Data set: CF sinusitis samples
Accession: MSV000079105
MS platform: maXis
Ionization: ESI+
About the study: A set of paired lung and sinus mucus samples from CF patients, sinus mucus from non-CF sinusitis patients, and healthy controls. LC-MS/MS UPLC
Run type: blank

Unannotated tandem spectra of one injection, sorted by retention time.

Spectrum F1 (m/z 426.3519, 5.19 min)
149.0414 | 100; 133.0464 | 85; 276.8913 | 53;
348.8399 | 41; 302.9153 | 40; 376.8379 | 39;
294.8961 | 39; 133.0776 | 38; 165.0489 | 37;
358.8010 | 35; 167.0543 | 34; 284.8290 | 34;
319.8832 | 33; 364.3639 | 33; 251.9000 | 31;
320.8771 | 30; 327.8628 | 30; 246.0249 | 29;
292.9061 | 28; 259.9355 | 28; 316.3727 | 28;
336.8531 | 28; 167.0158 | 27; 378.0017 | 27;
381.2433 | 26; 384.2881 | 26; 287.1242 | 26;
309.0911 | 25

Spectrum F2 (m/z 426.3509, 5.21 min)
149.0413 | 100; 133.0457 | 81; 135.0408 | 39;
286.8950 | 34; 97.9966 | 33; 355.3938 | 32;
151.0587 | 29; 243.8509 | 29; 274.8947 | 29;
282.8407 | 29; 134.0482 | 28; 324.8500 | 28;
169.0538 | 28; 326.0923 | 26; 284.8693 | 26;
289.9470 | 26; 167.0518 | 25; 208.2019 | 25;
353.9283 | 25; 228.9058 | 25; 293.9117 | 25;
286.9455 | 24; 357.8630 | 24; 294.8952 | 24;
312.9167 | 24; 369.3574 | 24; 320.8914 | 23;
341.2285 | 23

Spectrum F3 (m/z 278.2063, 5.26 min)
151.0604 | 100; 134.9409 | 73; 134.0551 | 64;
166.0853 | 63; 251.9316 | 44; 165.8952 | 43;
234.9492 | 41; 241.9279 | 41; 167.9146 | 40;
185.9685 | 39; 170.9627 | 38; 220.9370 | 37;
250.8745 | 37; 188.8920 | 35; 162.9311 | 34;
200.9033 | 34; 190.1632 | 34; 198.9400 | 32;
223.1166 | 32; 246.9247 | 32; 140.9081 | 31;
187.0257 | 31; 268.8993 | 31; 100.9880 | 30;
139.0034 | 30; 160.9809 | 30; 236.9388 | 30;
201.0443 | 29

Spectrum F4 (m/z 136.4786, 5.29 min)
121.0842 | 100; 120.0787 | 55; 134.9357 | 52;
116.9245 | 52; 91.0533 | 50; 122.0878 | 45;
124.9677 | 45; 98.9604 | 42; 106.0631 | 41;
100.9341 | 37; 109.0092 | 32; 110.9690 | 27

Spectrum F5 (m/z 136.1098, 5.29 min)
121.0876 | 100; 106.9624 | 52; 134.0897 | 43;
127.0071 | 34; 93.0890 | 33; 116.9273 | 33;
128.9840 | 32; 136.1062 | 32; 120.0764 | 31;
88.9499 | 30; 123.0948 | 18; 129.8693 | 11

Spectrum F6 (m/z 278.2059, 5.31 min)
151.0589 | 100; 134.9406 | 44; 166.0817 | 28;
205.1235 | 25; 234.9461 | 25; 152.0607 | 23;
216.9322 | 23; 136.9369 | 21; 228.9329 | 21;
167.0853 | 20; 226.9049 | 20; 180.9514 | 20;
140.9908 | 20; 185.9034 | 19; 177.9024 | 19;
212.9152 | 19; 116.9297 | 19; 153.0637 | 18;
208.9147 | 18; 160.9876 | 18; 174.0218 | 18;
184.9954 | 18; 192.8899 | 18; 232.9219 | 17;
198.9275 | 16; 207.0520 | 16; 134.0736 | 16;
200.9211 | 15

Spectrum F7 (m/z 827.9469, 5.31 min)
825.9373 | 100; 670.2054 | 37; 315.6934 | 36;
239.1100 | 35; 110.0652 | 29; 300.1920 | 29;
155.1166 | 28; 732.7779 | 25; 827.9438 | 25;
620.8339 | 24; 748.3591 | 23; 677.7227 | 22;
715.9275 | 22; 564.2100 | 21; 595.7194 | 19;
728.8182 | 19; 313.1878 | 16; 670.7670 | 16;
309.1541 | 15; 556.0991 | 14; 761.3396 | 14;
786.6750 | 13; 826.3078 | 11; 209.1247 | 11;
386.2451 | 10; 384.7486 | 7; 499.9254 | 3

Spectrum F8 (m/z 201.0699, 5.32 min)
140.9557 | 100; 122.9458 | 71; 160.9679 | 57;
176.9772 | 44; 138.9621 | 38; 150.9691 | 38;
158.9688 | 37; 120.9519 | 31; 137.9402 | 26;
121.9427 | 25; 172.9078 | 25; 101.9463 | 25;
154.9580 | 24; 114.9472 | 24; 134.9414 | 23;
141.9639 | 23; 124.9410 | 22; 112.9548 | 22;
151.9528 | 22; 163.9768 | 21; 174.9761 | 21;
142.9614 | 20; 148.9746 | 20; 169.9607 | 20;
159.9633 | 20; 156.9736 | 19; 168.9633 | 19;
100.9380 | 18

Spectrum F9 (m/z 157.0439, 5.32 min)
142.9780 | 100; 133.9768 | 96; 106.9618 | 58;
134.9715 | 58; 120.9373 | 57; 116.9314 | 54;
152.9504 | 51; 115.9654 | 50; 97.9572 | 48;
104.9990 | 41; 134.9391 | 39; 131.9528 | 38;
151.0024 | 34; 88.9482 | 18

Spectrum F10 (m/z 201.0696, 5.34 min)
122.9467 | 100; 140.9556 | 69; 158.9645 | 57;
150.9521 | 44; 141.9579 | 37; 176.9766 | 36;
116.9308 | 33; 168.9603 | 30; 156.9705 | 26;
159.0801 | 21; 101.9483 | 20; 152.9480 | 20;
168.9167 | 20; 132.9629 | 19; 121.0587 | 19;
130.0598 | 18; 117.9282 | 18; 120.9516 | 18;
150.9711 | 17; 175.9646 | 17; 119.0156 | 16;
166.9644 | 16; 96.9317 | 16; 159.9675 | 16;
165.9194 | 16; 114.0850 | 15; 139.9603 | 15;
196.9855 | 15

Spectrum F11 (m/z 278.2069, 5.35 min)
151.0598 | 100; 134.9423 | 54; 166.0838 | 40;
97.9907 | 37; 184.9386 | 36; 221.9301 | 36;
258.9001 | 36; 173.9325 | 33; 99.9826 | 32;
143.9983 | 31; 165.9271 | 30; 221.9106 | 30;
170.9194 | 29; 198.9120 | 29; 216.9498 | 28;
256.0580 | 28; 173.9036 | 27; 175.0208 | 26;
190.9929 | 26; 174.9392 | 25; 167.0785 | 24;
179.0004 | 24; 116.9264 | 24; 161.0845 | 24;
226.9348 | 24; 180.9842 | 23; 162.9362 | 22;
213.9236 | 22

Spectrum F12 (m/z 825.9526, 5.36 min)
185.1525 | 100; 423.2549 | 93; 116.0790 | 89;
377.2282 | 84; 632.3464 | 80; 321.1588 | 79;
688.2077 | 79; 211.1065 | 73; 582.7486 | 69;
478.2070 | 67; 636.3212 | 67; 620.9133 | 64;
682.3207 | 64; 703.3682 | 64; 659.3222 | 63;
710.2199 | 63; 606.7770 | 60; 120.0818 | 59;
238.1262 | 59; 101.0661 | 57; 563.8318 | 57;
746.4167 | 57; 655.3627 | 54; 404.1302 | 53;
599.7968 | 51; 630.7161 | 51; 662.6736 | 50;
821.9943 | 49

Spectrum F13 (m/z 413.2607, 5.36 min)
370.8722 | 100; 350.8728 | 81; 274.8881 | 60;
249.0998 | 59; 292.9183 | 59; 332.8654 | 59;
229.1196 | 56; 296.8704 | 51; 230.9276 | 49;
310.8992 | 47; 315.8950 | 47; 347.1507 | 44;
356.2309 | 44; 331.2226 | 44; 334.8582 | 44;
390.8820 | 44; 130.9943 | 43; 97.9887 | 41;
282.8943 | 41; 335.8567 | 41; 370.9081 | 41;
372.8692 | 40; 290.9034 | 40; 318.8478 | 39;
352.8621 | 39; 153.0193 | 37; 248.1145 | 36;
292.8857 | 36

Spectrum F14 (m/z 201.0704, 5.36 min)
122.9469 | 100; 176.9734 | 89; 140.9570 | 84;
141.9565 | 49; 174.9892 | 45; 101.9477 | 43;
150.9494 | 42; 158.9654 | 30; 148.9746 | 28;
113.9702 | 24; 105.0643 | 23; 160.9634 | 23;
165.0259 | 21; 157.9701 | 20; 175.9673 | 20;
116.9297 | 20; 191.9347 | 19; 168.9648 | 19;
130.9670 | 18; 138.9649 | 18; 120.9538 | 17;
98.9901 | 17; 143.9673 | 16; 172.1105 | 16;
198.9260 | 16; 124.9424 | 15; 130.9374 | 15;
142.9518 | 15

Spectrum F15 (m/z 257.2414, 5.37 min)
200.9233 | 100; 236.9408 | 89; 252.9449 | 54;
158.9296 | 40; 182.9060 | 40; 198.9101 | 40;
95.0831 | 39; 214.9086 | 39; 234.9436 | 37;
137.0213 | 36; 138.9307 | 35; 188.9193 | 34;
163.0073 | 33; 185.9223 | 32; 187.0992 | 32;
97.0591 | 31; 196.9381 | 30; 254.9397 | 30;
218.9256 | 29; 253.9383 | 29; 158.9672 | 28;
241.1052 | 28; 201.0932 | 27; 167.0492 | 24;
175.1393 | 24; 199.9209 | 24; 135.9606 | 24;
166.9361 | 22

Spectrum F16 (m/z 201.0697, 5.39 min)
140.9561 | 100; 158.9686 | 98; 176.9766 | 69;
122.9472 | 53; 120.9558 | 41; 169.0719 | 35;
142.9561 | 32; 101.9454 | 28; 116.9315 | 28;
156.9687 | 26; 121.9955 | 25; 125.9463 | 24;
138.9578 | 23; 155.9182 | 23; 97.9896 | 23;
180.9119 | 23; 106.9659 | 22; 184.0871 | 22;
115.9590 | 22; 163.9666 | 22; 96.9356 | 21;
143.0209 | 21; 148.9762 | 21; 150.9761 | 21;
152.9480 | 21; 160.9690 | 20; 174.9576 | 20;
118.9157 | 20

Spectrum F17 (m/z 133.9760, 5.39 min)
121.0892 | 100; 116.9293 | 31; 91.0533 | 28;
120.0793 | 28; 94.9880 | 26; 97.9631 | 25;
122.9557 | 22; 118.9288 | 13

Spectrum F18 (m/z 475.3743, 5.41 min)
223.0608 | 100; 207.0650 | 97; 133.0483 | 55;
149.0394 | 31; 209.0634 | 31; 150.0446 | 28;
208.0733 | 23; 134.0505 | 19; 280.9061 | 18;
385.8307 | 18; 225.0528 | 15; 400.8443 | 15;
203.0650 | 15; 292.1436 | 15; 181.0913 | 14;
274.8782 | 14; 318.9087 | 14; 401.8371 | 14;
385.7095 | 14; 308.9897 | 13; 413.1659 | 13;
342.8811 | 12; 405.9647 | 12; 432.8402 | 12;
471.1266 | 12; 345.8800 | 12; 437.1445 | 12;
434.8452 | 11

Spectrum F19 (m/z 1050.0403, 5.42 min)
129.0510 | 100; 132.9583 | 19; 286.1740 | 19;
131.0558 | 18; 607.2233 | 17; 939.7419 | 17;
893.1207 | 16; 181.0779 | 15; 957.9426 | 15;
849.7554 | 15; 962.4135 | 14; 130.1529 | 14;
130.0485 | 14; 860.1365 | 13; 921.9938 | 12;
933.6510 | 12; 937.5652 | 12; 943.9691 | 12;
1005.9525 | 11; 870.7569 | 10; 847.9405 | 7;
915.9006 | 7; 871.7614 | 6

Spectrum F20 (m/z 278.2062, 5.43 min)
151.0584 | 100; 134.9414 | 89; 194.9066 | 50;
152.0622 | 40; 193.9389 | 36; 116.9512 | 34;
202.9063 | 32; 232.9401 | 32; 178.9951 | 32;
177.8971 | 31; 107.0709 | 31; 212.9329 | 31;
116.9292 | 30; 167.9095 | 30; 130.9982 | 29;
170.9585 | 29; 276.2260 | 29; 171.0079 | 28;
203.9054 | 28; 204.9155 | 28; 228.9751 | 27;
135.9373 | 26; 185.8979 | 26; 206.1909 | 25;
236.9545 | 25; 192.0892 | 25; 205.1178 | 25;
166.0862 | 24

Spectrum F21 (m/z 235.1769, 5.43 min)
198.9131 | 100; 161.9520 | 66; 216.9321 | 62;
100.9361 | 57; 110.9774 | 55; 231.9601 | 55;
223.9497 | 54; 170.9142 | 54; 200.9451 | 53;
191.9320 | 52; 182.9305 | 51; 209.0441 | 51;
163.0200 | 47; 117.9606 | 46; 152.9061 | 46;
165.9040 | 45; 146.9749 | 44; 142.9661 | 42;
132.9606 | 41; 169.0214 | 41; 209.1304 | 41;
170.9585 | 38; 195.9033 | 38; 130.9260 | 34;
134.0874 | 33; 233.1558 | 27; 122.0702 | 25;
112.1187 | 15

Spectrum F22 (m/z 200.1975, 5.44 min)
140.9578 | 100; 158.9682 | 88; 176.9792 | 87;
156.9602 | 86; 122.9475 | 70; 150.9520 | 53;
174.9709 | 50; 115.0926 | 44; 138.9512 | 41;
139.9508 | 39; 120.9500 | 38; 148.9715 | 38;
145.9513 | 31; 159.9624 | 28; 129.1129 | 27;
116.9318 | 26; 136.9346 | 26; 160.9667 | 26;
134.9382 | 25; 96.9393 | 24; 176.9040 | 24;
145.9753 | 23; 177.9794 | 23; 142.9579 | 23;
144.0796 | 22; 175.9686 | 22; 116.9469 | 22;
168.9617 | 21

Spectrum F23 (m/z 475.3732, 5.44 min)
207.0645 | 100; 223.0602 | 97; 149.0421 | 51;
133.0481 | 48; 167.0498 | 42; 473.3087 | 25;
209.0612 | 23; 150.0420 | 23; 384.0618 | 22;
168.0513 | 21; 370.0462 | 16; 329.8802 | 16;
402.8670 | 15; 160.0102 | 15; 214.0750 | 15;
241.0743 | 14; 221.0701 | 14; 224.0550 | 14;
417.3878 | 14; 321.8475 | 13; 333.3958 | 13;
382.9511 | 13; 226.0861 | 13; 273.1815 | 13;
360.9643 | 12; 208.0679 | 12; 346.3761 | 12;
388.9133 | 12

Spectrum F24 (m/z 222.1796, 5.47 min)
122.9439 | 100; 138.9637 | 64; 116.9315 | 57;
122.0087 | 53; 134.9415 | 50; 143.9458 | 49;
118.9353 | 47; 181.9601 | 47; 158.9647 | 43;
176.9785 | 43; 148.1159 | 42; 119.0178 | 41;
152.9477 | 40; 153.0169 | 39; 194.9046 | 39;
101.9463 | 36; 140.9606 | 36; 144.9504 | 36;
100.9880 | 36; 152.9545 | 36; 166.9361 | 36;
160.0807 | 35; 113.9277 | 33; 168.9684 | 33;
168.9270 | 30; 199.0523 | 26; 199.0832 | 25;
135.9861 | 22

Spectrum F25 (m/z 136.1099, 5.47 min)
121.0849 | 100; 106.0581 | 54; 133.9745 | 53;
118.0644 | 49; 116.9297 | 48; 120.0753 | 39;
134.0920 | 33; 94.0612 | 29; 118.9244 | 27;
119.0699 | 27

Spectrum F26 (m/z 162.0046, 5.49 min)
134.0957 | 100; 135.1003 | 69; 146.0850 | 62;
148.1062 | 56; 133.9791 | 44; 116.9318 | 39;
119.9597 | 37; 119.0807 | 37; 145.9537 | 36;
104.0042 | 35; 104.0509 | 33; 142.9495 | 33;
106.9618 | 31; 84.9548 | 30; 144.0628 | 29;
138.9494 | 28; 149.1136 | 28; 121.0849 | 25;
134.9414 | 25; 106.0007 | 23; 120.9382 | 22;
136.1138 | 20; 131.0695 | 19

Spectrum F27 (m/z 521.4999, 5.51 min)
498.4870 | 100; 184.0681 | 73; 507.5096 | 67;
451.4893 | 62; 480.9615 | 60; 443.4921 | 59;
379.8418 | 57; 395.4834 | 57; 413.8620 | 55;
473.2153 | 54; 480.4727 | 54; 432.5008 | 52;
442.4799 | 51; 229.0052 | 50; 395.9742 | 50;
489.4659 | 50; 391.3189 | 46; 368.7953 | 45;
368.9674 | 44; 507.9832 | 44; 441.1399 | 44;
427.8736 | 43; 434.8715 | 43; 442.9767 | 42;
362.9104 | 40; 274.8947 | 39; 298.9554 | 39;
339.3048 | 38

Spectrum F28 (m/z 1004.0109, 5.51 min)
943.9752 | 100; 944.9743 | 73; 455.3982 | 35;
681.2243 | 32; 674.7883 | 31; 945.0864 | 31;
409.1346 | 30; 102.0548 | 28; 514.8665 | 27;
837.5931 | 27; 336.1705 | 26; 768.2908 | 26;
775.8557 | 24; 231.1726 | 22; 928.2650 | 22;
812.6463 | 19; 657.9738 | 18; 945.9823 | 16;
848.6766 | 16; 866.6040 | 16; 943.9012 | 15;
948.0880 | 14; 847.4016 | 13; 423.1526 | 12;
947.0710 | 12; 929.7814 | 10; 866.6919 | 9;
949.8107 | 9

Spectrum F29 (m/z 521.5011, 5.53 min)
498.4853 | 100; 507.4935 | 62; 424.4651 | 59;
395.4734 | 56; 442.4804 | 51; 184.0691 | 43;
442.9851 | 38; 451.4798 | 37; 404.8296 | 36;
413.2226 | 36; 480.9821 | 36; 396.8539 | 35;
401.7892 | 34; 428.8539 | 34; 350.8910 | 34;
397.4805 | 34; 396.4853 | 33; 460.4789 | 32;
507.9961 | 31; 456.7965 | 30; 392.0279 | 29;
400.8642 | 28; 470.7940 | 28; 368.9521 | 27;
453.9384 | 27; 416.8187 | 27; 453.8409 | 27;
493.4543 | 27

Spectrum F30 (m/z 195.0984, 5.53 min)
121.0270 | 100; 156.9616 | 34; 138.9594 | 28;
138.9466 | 26; 116.9318 | 25; 137.9752 | 25;
152.9996 | 24; 95.0481 | 23; 105.0623 | 22;
144.9600 | 21; 134.9888 | 21; 158.9672 | 21;
149.0547 | 21; 97.9867 | 20; 132.9238 | 20;
84.9585 | 20; 101.9463 | 19; 151.0611 | 19;
150.1257 | 19; 174.9750 | 18; 136.9393 | 17;
152.9529 | 15; 182.0863 | 10; 159.0124 | 5;
124.0128 | 4; 79.9621 | 2

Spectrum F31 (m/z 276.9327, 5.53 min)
166.0849 | 100; 151.0605 | 53; 211.9817 | 37;
180.9424 | 36; 233.2500 | 31; 233.9040 | 29;
265.1335 | 29; 158.9271 | 28; 160.0958 | 27;
186.9005 | 27; 209.9573 | 27; 252.9245 | 27;
105.0684 | 25; 173.9220 | 25; 236.9435 | 25;
238.9161 | 25; 146.0932 | 25; 229.9209 | 25;
197.0861 | 24; 216.9349 | 24; 167.0904 | 24;
195.9144 | 23; 204.9753 | 23; 194.9308 | 23;
198.9625 | 23; 218.9585 | 23; 259.1788 | 23;
175.0682 | 22

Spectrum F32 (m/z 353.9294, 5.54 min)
194.9084 | 100; 303.1821 | 82; 325.1908 | 66;
278.0416 | 65; 196.9073 | 64; 312.9061 | 64;
129.0202 | 63; 133.1006 | 57; 293.3490 | 56;
163.1090 | 56; 263.9261 | 55; 294.8918 | 55;
272.9382 | 51; 149.0542 | 50; 212.9147 | 50;
259.1179 | 49; 251.0542 | 48; 295.1891 | 48;
251.9000 | 47; 265.1434 | 47; 221.9231 | 46;
240.9136 | 43; 276.8809 | 43; 278.8851 | 43;
308.8603 | 43; 266.9675 | 42; 204.9411 | 41;
158.9170 | 40

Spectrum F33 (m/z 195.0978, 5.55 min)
121.0248 | 100; 95.0481 | 45; 149.0539 | 34;
122.0306 | 26; 174.9680 | 23; 152.9455 | 22;
170.9663 | 22; 181.0511 | 21; 138.9518 | 20;
125.9351 | 17; 131.0012 | 17; 134.9391 | 16;
138.9307 | 16; 116.9254 | 16; 123.0794 | 16;
128.0590 | 15; 156.9612 | 14; 182.9897 | 14;
139.1113 | 8; 122.1428 | 8; 138.9776 | 8

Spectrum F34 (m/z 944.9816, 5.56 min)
944.9760 | 100; 722.2194 | 55; 463.8374 | 53;
243.0342 | 51; 463.2547 | 50; 808.8779 | 50;
409.9159 | 47; 811.2116 | 40; 107.9706 | 39;
758.7444 | 38; 134.9992 | 37; 727.7065 | 37;
784.3323 | 36; 796.8218 | 35; 187.1400 | 34;
212.0995 | 34; 746.7539 | 33; 921.2386 | 32;
818.9843 | 31; 892.2109 | 28; 926.8042 | 27;
343.1907 | 26; 743.7386 | 26; 810.7128 | 25;
766.6534 | 24; 805.6210 | 24; 941.5120 | 21;
837.6795 | 20

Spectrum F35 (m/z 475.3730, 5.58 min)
223.0613 | 100; 207.0636 | 89; 149.0412 | 48;
133.0473 | 34; 224.0564 | 26; 208.0657 | 22;
167.0525 | 22; 338.8578 | 21; 225.0832 | 20;
270.1310 | 16; 209.0614 | 14; 211.0343 | 14;
451.1992 | 14; 310.9062 | 13; 460.9103 | 13;
311.1870 | 12; 277.0337 | 12; 355.9680 | 12;
227.0698 | 12; 134.0523 | 11; 312.9042 | 11;
284.8760 | 11; 239.0946 | 11; 223.0036 | 10;
232.9431 | 10; 339.8843 | 10; 354.8275 | 10;
415.0937 | 10

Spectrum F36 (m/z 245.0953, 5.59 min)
135.0771 | 100; 171.1198 | 39; 107.0802 | 37;
172.0679 | 33; 212.0995 | 31; 221.9142 | 31;
171.9539 | 30; 140.9860 | 29; 146.0451 | 29;
194.8990 | 29; 222.9174 | 28; 133.0363 | 27;
166.9746 | 27; 182.9332 | 27; 191.0369 | 27;
223.0987 | 27; 240.9321 | 27; 97.9867 | 27;
200.1432 | 27; 160.0430 | 26; 221.1471 | 26;
230.9246 | 26; 124.9877 | 25; 223.0214 | 25;
237.9450 | 25; 176.9772 | 24; 199.9237 | 24;
173.0151 | 24

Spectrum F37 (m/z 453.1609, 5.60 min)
453.1649 | 100; 341.2273 | 76; 329.3708 | 61;
332.8618 | 54; 178.9977 | 52; 113.9575 | 50;
109.0611 | 50; 310.9237 | 50; 323.9109 | 50;
290.9282 | 49; 314.1959 | 45; 176.9216 | 44;
328.8870 | 43; 413.2671 | 43; 181.1449 | 43;
371.0690 | 42; 281.8575 | 40; 296.2672 | 38;
407.0721 | 35; 289.1545 | 34; 225.1515 | 33;
398.9023 | 33; 409.0863 | 33; 288.8839 | 32;
216.9146 | 30; 324.2261 | 30; 388.7877 | 30;
274.8947 | 30

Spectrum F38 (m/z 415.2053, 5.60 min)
119.0830 | 100; 135.0765 | 18; 107.0841 | 10;
120.0857 | 8; 309.8684 | 7; 111.0469 | 6;
265.0525 | 6; 136.9858 | 6; 335.8677 | 5;
179.0696 | 5; 329.8839 | 5; 329.9200 | 5;
324.8571 | 4; 364.6831 | 4; 240.9229 | 4;
235.0803 | 4; 337.8438 | 4; 190.8967 | 4;
372.8846 | 4; 301.1410 | 4; 136.0813 | 4;
323.9539 | 4; 140.9530 | 4; 247.1312 | 4;
342.8737 | 4; 105.0643 | 4; 274.8914 | 3;
284.8726 | 3

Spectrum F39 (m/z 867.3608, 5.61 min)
453.1589 | 100; 455.1613 | 25; 454.1681 | 21;
297.1379 | 13; 382.2037 | 13; 829.9502 | 12;
214.1565 | 12; 456.1502 | 11; 624.7028 | 11;
738.8403 | 10; 732.4008 | 10; 608.7444 | 10;
612.8366 | 9; 667.6935 | 9; 723.0112 | 9;
599.1926 | 9; 640.3891 | 9; 456.7200 | 8;
771.0128 | 8; 171.1094 | 8; 718.6885 | 8;
541.2567 | 7; 764.9901 | 7; 751.7711 | 6;
812.0904 | 6; 790.8166 | 6; 637.1951 | 4;
455.3940 | 4

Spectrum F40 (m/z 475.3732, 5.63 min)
207.0643 | 100; 223.0577 | 82; 133.0463 | 42;
149.0416 | 40; 473.3242 | 25; 224.0591 | 22;
288.9650 | 21; 167.0724 | 20; 432.8775 | 20;
418.0019 | 20; 282.8976 | 18; 209.0606 | 18;
311.0290 | 17; 225.0500 | 17; 137.0161 | 16;
201.0565 | 16; 202.0544 | 16; 208.0697 | 16;
340.8426 | 15; 167.0492 | 15; 322.9016 | 15;
372.8369 | 15; 362.8346 | 14; 407.8434 | 14;
281.8776 | 14; 302.8772 | 13; 376.8418 | 13;
380.8160 | 13

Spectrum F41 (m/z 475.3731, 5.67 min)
207.0667 | 100; 223.0590 | 96; 224.0638 | 46;
208.0661 | 43; 149.0412 | 38; 133.0527 | 38;
473.3144 | 29; 202.0567 | 26; 244.8588 | 22;
267.1139 | 19; 409.8635 | 19; 133.0110 | 18;
150.0529 | 18; 151.0437 | 17; 410.3310 | 17;
225.0708 | 17; 337.1966 | 16; 393.3530 | 16;
366.8183 | 16; 413.2751 | 16; 359.8687 | 16;
167.0551 | 15; 266.9057 | 15; 336.8422 | 15;
466.8641 | 15; 273.1059 | 15; 456.8348 | 15;
209.0569 | 14

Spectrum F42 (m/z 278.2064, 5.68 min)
151.0563 | 100; 134.9406 | 78; 193.9001 | 37;
221.9231 | 33; 236.9422 | 31; 166.0808 | 31;
201.0424 | 30; 123.9353 | 30; 162.9373 | 30;
169.0901 | 30; 203.0764 | 28; 136.9276 | 27;
150.0516 | 27; 234.9308 | 27; 255.1226 | 27;
120.9667 | 27; 198.9174 | 27; 216.9322 | 26;
168.1055 | 25; 145.0151 | 25; 109.0757 | 24;
142.9661 | 24; 218.9360 | 24; 188.9740 | 23;
214.0109 | 23; 196.9046 | 22; 152.9504 | 22;
183.1028 | 22

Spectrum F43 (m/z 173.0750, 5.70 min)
134.9422 | 100; 116.9297 | 44; 125.9842 | 38;
163.9590 | 38; 142.9828 | 37; 157.9476 | 36;
130.0598 | 35; 132.0006 | 35; 156.9580 | 34;
113.0034 | 34; 161.9875 | 34; 138.9507 | 33;
113.0267 | 31; 120.9974 | 31; 160.9708 | 28;
125.0945 | 28; 96.9317 | 24; 136.9346 | 24;
122.0108 | 21; 149.9746 | 21; 173.0727 | 20;
132.9628 | 18; 166.9515 | 16; 135.0015 | 9;
148.9746 | 6

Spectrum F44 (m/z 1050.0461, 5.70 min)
129.0503 | 100; 1005.9587 | 20; 514.2615 | 15;
128.0522 | 12; 134.9992 | 12; 429.2332 | 11;
130.0598 | 10; 887.9835 | 10; 933.6328 | 10;
1006.8047 | 10; 944.9776 | 9; 201.0734 | 9;
185.1525 | 9; 361.2744 | 9; 865.7313 | 8;
896.6868 | 8; 1006.9626 | 6; 990.1777 | 6;
674.7211 | 6; 873.1310 | 6; 720.7814 | 5;
1002.8997 | 4; 848.9434 | 4; 1008.9276 | 4;
993.7881 | 4

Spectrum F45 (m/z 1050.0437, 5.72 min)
129.0486 | 100; 189.0944 | 20; 865.8543 | 18;
632.8320 | 17; 204.0844 | 14; 778.2078 | 14;
130.0500 | 14; 806.7455 | 14; 842.8599 | 14;
935.6223 | 14; 708.5131 | 13; 1007.9228 | 13;
496.1768 | 12; 884.6596 | 11; 522.2853 | 11;
943.9935 | 11; 892.7282 | 11; 940.9930 | 10;
856.6264 | 8; 908.6873 | 8; 598.7834 | 7;
912.6150 | 7; 987.6931 | 7; 655.9182 | 5;
1005.9398 | 5; 1007.1079 | 3

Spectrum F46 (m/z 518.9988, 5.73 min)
507.5168 | 100; 442.4740 | 93; 395.4833 | 91;
424.4472 | 56; 507.9984 | 54; 443.0354 | 51;
451.4851 | 51; 431.3468 | 49; 367.8214 | 44;
422.3588 | 43; 392.8992 | 42; 386.9691 | 42;
418.8446 | 40; 405.3674 | 39; 507.4424 | 38;
392.8597 | 37; 150.9633 | 37; 291.9192 | 37;
374.8779 | 37; 444.3559 | 37; 446.0482 | 37;
476.3201 | 37; 456.0482 | 34; 460.4875 | 34;
498.4762 | 34; 158.9547 | 33; 350.8015 | 33;
416.8147 | 32

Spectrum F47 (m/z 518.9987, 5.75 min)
424.4718 | 100; 395.4796 | 61; 507.4945 | 47;
432.4636 | 43; 310.0786 | 39; 386.4622 | 39;
517.3078 | 39; 451.8589 | 38; 498.5009 | 37;
356.9149 | 37; 441.5203 | 35; 498.4933 | 35;
480.9789 | 34; 505.1049 | 33; 404.8867 | 32;
400.0399 | 32; 404.1783 | 32; 442.4820 | 31;
359.2535 | 30; 386.9764 | 30; 385.1976 | 30;
441.8716 | 30; 378.8534 | 29; 422.8620 | 28;
454.8080 | 28; 480.4771 | 28; 504.3672 | 28;
227.0488 | 26

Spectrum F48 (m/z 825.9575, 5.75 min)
825.9503 | 100; 644.8539 | 51; 284.1912 | 49;
676.3245 | 48; 739.2082 | 45; 822.0170 | 44;
479.2259 | 42; 607.7874 | 38; 635.5433 | 36;
159.0801 | 36; 526.3273 | 35; 144.0628 | 34;
385.2484 | 33; 552.3275 | 33; 584.1570 | 32;
664.7603 | 32; 133.0822 | 31; 554.8936 | 29;
685.6884 | 28; 777.4086 | 26; 746.6777 | 25;
763.7357 | 22; 786.3122 | 22; 182.0379 | 19;
556.0521 | 15; 768.4343 | 15; 182.1346 | 14;
264.0684 | 14

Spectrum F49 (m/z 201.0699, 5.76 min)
158.9668 | 100; 140.9548 | 72; 122.9471 | 58;
176.9798 | 55; 101.9475 | 52; 120.9529 | 41;
160.9708 | 34; 150.9594 | 29; 118.9266 | 28;
105.9167 | 26; 161.0365 | 24; 178.8992 | 23;
159.9498 | 23; 174.9840 | 21; 177.9821 | 20;
114.0913 | 20; 99.9826 | 20; 131.9710 | 19;
152.0092 | 18; 97.9907 | 18; 123.9450 | 18;
142.8805 | 18; 157.9576 | 18; 149.9721 | 17;
156.8914 | 17; 163.9666 | 17; 146.9773 | 17;
168.9581 | 17

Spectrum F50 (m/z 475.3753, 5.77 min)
207.0651 | 100; 223.0611 | 100; 224.0612 | 53;
133.0493 | 38; 167.0536 | 33; 225.0592 | 29;
208.0677 | 24; 471.2648 | 23; 386.3429 | 23;
312.9695 | 22; 202.0578 | 21; 209.0666 | 21;
338.8614 | 19; 291.8852 | 19; 314.8771 | 18;
405.9927 | 18; 252.2666 | 18; 318.9300 | 18;
152.0215 | 17; 191.1002 | 17; 269.2224 | 17;
357.8592 | 17; 149.0426 | 16; 338.8907 | 16;
379.3804 | 16; 389.9855 | 16; 308.0039 | 16;
419.8186 | 16

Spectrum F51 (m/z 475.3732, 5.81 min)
223.0593 | 100; 207.0650 | 92; 208.0648 | 34;
133.0463 | 28; 224.0642 | 28; 149.0428 | 25;
167.0535 | 25; 338.8651 | 20; 225.0623 | 18;
350.9432 | 18; 304.8894 | 18; 473.3180 | 18;
202.0569 | 17; 316.8330 | 16; 294.8918 | 16;
360.8622 | 16; 303.3242 | 15; 226.0778 | 15;
191.0369 | 15; 241.0681 | 15; 309.9139 | 15;
262.9345 | 15; 140.1390 | 14; 233.0859 | 14;
328.8256 | 14; 319.8726 | 13; 222.0892 | 13;
274.9112 | 13
